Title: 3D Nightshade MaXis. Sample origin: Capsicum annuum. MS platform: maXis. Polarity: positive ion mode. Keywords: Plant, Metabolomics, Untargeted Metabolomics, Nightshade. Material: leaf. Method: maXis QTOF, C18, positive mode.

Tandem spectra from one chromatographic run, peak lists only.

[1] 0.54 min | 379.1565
(217.1033 13%)
(379.1566 100%)

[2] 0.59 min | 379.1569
(217.1059 11%)
(377.1318 5%)
(379.1562 100%)

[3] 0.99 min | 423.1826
(261.1302 11%)
(423.1826 100%)

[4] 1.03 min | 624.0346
(331.9530 3%)
(391.9728 2%)
(393.9691 4%)
(413.9739 3%)
(415.9698 5%)
(455.9874 4%)
(475.9945 4%)
(477.9855 5%)
(540.0043 13%)
(558.0140 8%)
(622.0292 100%)
(624.0362 4%)

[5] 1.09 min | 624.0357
(290.9248 2%)
(331.9527 3%)
(393.9701 6%)
(413.9773 4%)
(455.9884 3%)
(477.9893 5%)
(540.0047 14%)
(541.0053 2%)
(558.0169 5%)
(622.0282 100%)
(624.0332 4%)

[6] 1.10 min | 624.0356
(331.9526 4%)
(351.9585 3%)
(393.9694 5%)
(413.9759 3%)
(415.9687 3%)
(455.9875 2%)
(457.9782 2%)
(475.9956 5%)
(477.9877 5%)
(478.9853 3%)
(540.0052 11%)
(558.0160 6%)
(622.0297 100%)
(624.0328 3%)

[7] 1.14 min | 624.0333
(393.9704 5%)
(413.9741 3%)
(415.9675 3%)
(455.9862 4%)
(475.9925 4%)
(477.9843 6%)
(540.0059 16%)
(541.0046 2%)
(558.0142 5%)
(622.0289 100%)
(624.0369 2%)

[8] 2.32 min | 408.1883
(109.0650 24%)
(121.1015 35%)
(133.1013 25%)
(135.0821 19%)
(151.1096 29%)
(158.9935 21%)
(167.1410 30%)
(173.1337 24%)
(200.0439 23%)
(203.0557 27%)
(209.1528 71%)
(231.1374 19%)
(305.1063 34%)
(325.1355 23%)
(349.1823 43%)
(408.1894 100%)

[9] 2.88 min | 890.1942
(166.0865 7%)
(219.0138 5%)
(287.0538 100%)
(288.0568 12%)
(324.9980 10%)
(341.1107 5%)
(343.0063 5%)
(351.0513 8%)
(361.0229 11%)
(371.1238 6%)
(379.0311 7%)
(403.0317 7%)
(487.0471 6%)
(504.1786 5%)
(619.0965 13%)
(620.1046 5%)

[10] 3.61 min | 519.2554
(201.0344 4%)
(203.0645 11%)
(204.0700 3%)
(339.1895 27%)
(340.1945 6%)
(341.2058 39%)
(342.2100 10%)
(519.2553 100%)

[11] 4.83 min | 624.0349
(269.9306 3%)
(290.9238 2%)
(331.9507 3%)
(333.9512 2%)
(351.9623 2%)
(393.9678 3%)
(413.9767 5%)
(415.9684 2%)
(455.9853 4%)
(475.9927 4%)
(477.9894 7%)
(540.0027 14%)
(558.0158 4%)
(622.0292 100%)
(624.0355 4%)

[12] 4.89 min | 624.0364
(269.9373 2%)
(289.9396 2%)
(290.9252 2%)
(331.9521 4%)
(351.9623 2%)
(393.9716 5%)
(413.9721 2%)
(415.9662 5%)
(455.9865 3%)
(475.9915 4%)
(477.9905 8%)
(540.0047 15%)
(541.0074 2%)
(558.0153 4%)
(622.0290 100%)
(624.0291 3%)

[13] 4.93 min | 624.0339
(289.9441 3%)
(373.9579 3%)
(393.9718 4%)
(413.9760 3%)
(415.9740 3%)
(455.9897 3%)
(475.9943 7%)
(477.9898 5%)
(540.0059 15%)
(541.0108 3%)
(558.0148 5%)
(622.0291 100%)
(624.0343 4%)

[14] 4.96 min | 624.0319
(267.9399 2%)
(269.9383 2%)
(289.9411 2%)
(290.0027 3%)
(290.9250 2%)
(292.9187 2%)
(331.9519 4%)
(373.9586 4%)
(393.9669 8%)
(411.9907 2%)
(413.9757 3%)
(415.9720 4%)
(416.9564 4%)
(455.9888 6%)
(457.9768 2%)
(475.9928 4%)
(477.9876 6%)
(540.0044 19%)
(541.0116 3%)
(558.0186 6%)
(622.0292 100%)

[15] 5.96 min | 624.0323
(269.9378 3%)
(287.9473 2%)
(290.9261 3%)
(291.9424 2%)
(393.9710 3%)
(395.9661 3%)
(413.9744 4%)
(415.9677 3%)
(475.9897 4%)
(477.9919 7%)
(540.0044 17%)
(541.0081 3%)
(558.0200 4%)
(622.0293 100%)
(624.0343 3%)

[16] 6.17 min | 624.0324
(191.9586 2%)
(289.9399 2%)
(291.9400 3%)
(292.9180 3%)
(331.9512 3%)
(353.9501 2%)
(393.9679 6%)
(395.9668 2%)
(415.9710 3%)
(455.9901 5%)
(457.9851 3%)
(475.9962 3%)
(477.9890 5%)
(540.0048 16%)
(541.0100 2%)
(558.0184 8%)
(622.0285 100%)
(624.0289 3%)

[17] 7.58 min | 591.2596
(431.1882 6%)
(460.2244 9%)
(461.2316 12%)
(462.2392 10%)
(487.2445 7%)
(505.2170 8%)
(519.2356 7%)
(520.2363 6%)
(533.2529 100%)
(534.2571 22%)
(566.2718 6%)
(575.2654 6%)
(591.2587 14%)

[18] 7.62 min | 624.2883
(246.9158 3%)
(269.9395 4%)
(331.9469 3%)
(349.9642 4%)
(393.9723 6%)
(415.9648 5%)
(455.9851 4%)
(475.9971 5%)
(477.9820 3%)
(531.2415 6%)
(532.2391 5%)
(540.0052 15%)
(541.0040 5%)
(549.2474 3%)
(550.2620 3%)
(558.0136 7%)
(559.2343 6%)
(591.2585 6%)
(592.2612 4%)
(622.0286 100%)
(624.2891 7%)

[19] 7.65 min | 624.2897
(269.9354 6%)
(287.9455 3%)
(331.9570 5%)
(393.9660 8%)
(413.9776 3%)
(455.9840 5%)
(475.9955 7%)
(477.9921 6%)
(540.0038 22%)
(541.0101 3%)
(549.2524 5%)
(558.0131 13%)
(559.2357 4%)
(591.2692 5%)
(622.0284 100%)

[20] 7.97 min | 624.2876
(274.9344 4%)
(291.9372 3%)
(393.9735 4%)
(413.9717 4%)
(475.9916 5%)
(476.2242 4%)
(477.9868 9%)
(535.2724 4%)
(536.2731 4%)
(540.0063 19%)
(541.0105 3%)
(545.2557 17%)
(546.2502 5%)
(564.2707 6%)
(565.2880 5%)
(573.2509 5%)
(574.2535 4%)
(591.2568 3%)
(605.2687 10%)
(606.2728 6%)
(622.0290 100%)
(624.2884 11%)

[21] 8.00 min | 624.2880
(289.9453 4%)
(331.9568 4%)
(393.9707 4%)
(413.9772 5%)
(455.9833 4%)
(475.9957 4%)
(477.2239 4%)
(477.9910 5%)
(535.2694 4%)
(540.0064 13%)
(541.0043 5%)
(545.2521 32%)
(546.2540 11%)
(547.2571 5%)
(558.0186 11%)
(564.2740 6%)
(573.2474 14%)
(574.2468 5%)
(605.2754 18%)
(606.2776 14%)
(622.0283 100%)
(624.2867 11%)

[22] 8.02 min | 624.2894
(331.9502 4%)
(393.9715 6%)
(455.9903 5%)
(459.2151 5%)
(475.9930 6%)
(476.2159 4%)
(477.2333 4%)
(477.9874 6%)
(503.2377 5%)
(535.2697 5%)
(540.0073 13%)
(545.2521 60%)
(546.2573 24%)
(547.2567 7%)
(558.0150 5%)
(573.2491 22%)
(574.2496 11%)
(591.2500 4%)
(605.2737 40%)
(606.2803 13%)
(622.0286 100%)
(624.2876 20%)

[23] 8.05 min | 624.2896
(125.9937 5%)
(227.9215 4%)
(393.9719 6%)
(415.9741 6%)
(422.2425 4%)
(455.9877 6%)
(457.9814 5%)
(475.9896 6%)
(477.9897 6%)
(540.0054 18%)
(541.0073 6%)
(545.2538 45%)
(546.2563 9%)
(547.2535 7%)
(558.0223 8%)
(573.2478 15%)
(574.2397 6%)
(605.2758 21%)
(606.2765 7%)
(607.2763 4%)
(622.0295 100%)
(624.2864 15%)
